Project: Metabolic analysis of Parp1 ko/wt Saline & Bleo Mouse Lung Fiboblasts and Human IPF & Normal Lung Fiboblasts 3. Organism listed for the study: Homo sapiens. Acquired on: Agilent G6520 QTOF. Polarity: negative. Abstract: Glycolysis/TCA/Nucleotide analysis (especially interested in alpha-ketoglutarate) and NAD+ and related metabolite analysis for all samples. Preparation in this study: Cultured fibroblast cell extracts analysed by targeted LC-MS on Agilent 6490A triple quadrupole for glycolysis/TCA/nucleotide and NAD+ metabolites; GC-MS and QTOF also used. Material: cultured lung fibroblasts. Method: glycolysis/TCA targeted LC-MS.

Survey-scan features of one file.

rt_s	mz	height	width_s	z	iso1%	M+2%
1654	645.448	1.4e3	57	1	47	-
1655	789.545	1.3e3	37	-	-	-
1655	719.470	8.6e2	45	-	-	-
1656	723.499	2.8e3	70	-	-	-
1656	885.548	2.6e3	35	1	55	27
1657	695.463	1.5e3	58	-	-	-
1657	671.463	1.2e3	62	1	55	-
1657	697.476	9.0e2	55	-	-	-
1658	747.511	1.6e3	49	-	-	-
1658	749.519	1.1e3	53	-	-	-
1658	762.518	8.9e2	16	-	-	-
1658	701.515	7.9e2	12	1	68	-
1658	887.564	7.9e2	9	1	36	-
1659	793.562	1.1e3	15	-	-	-
1659	487.283	7.9e2	39	-	-	-
1660	673.479	3.0e3	54	-	-	-
1660	721.488	1.6e3	53	-	-	-
1660	263.052	9.9e2	33	-	-	-
1660	265.148	9.6e2	9	-	-	-
1661	210.927	2.0e3	94	-	-	-
1661	299.001	1.1e3	15	-	-	-
1662	217.002	3.7e3	442	-	-	-
1662	724.504	1.4e3	40	1	66	-
1662	274.053	1.1e3	15	-	-	-
1662	696.465	8.3e2	36	-	-	-
1663	701.510	1.1e3	63	-	-	-
1664	700.514	8.3e2	45	-	-	-
1664	738.509	7.9e2	24	1	61	75
1665	767.535	1.0e3	56	-	-	-
1665	309.173	9.9e2	55	-	-	-
1666	748.522	1.6e3	58	-	-	-
1666	724.498	1.5e3	18	-	-	-
1666	751.536	9.5e2	62	-	-	-
1667	792.569	2.5e3	82	-	-	-
1667	722.506	2.2e3	52	-	-	-
1668	790.550	1.5e3	49	-	-	-
1668	746.509	1.3e3	41	-	-	-
1668	984.001	1.2e3	22	-	-	-
1668	281.245	1.1e3	8	-	-	-
1668	255.822	7.9e2	10	-	-	-
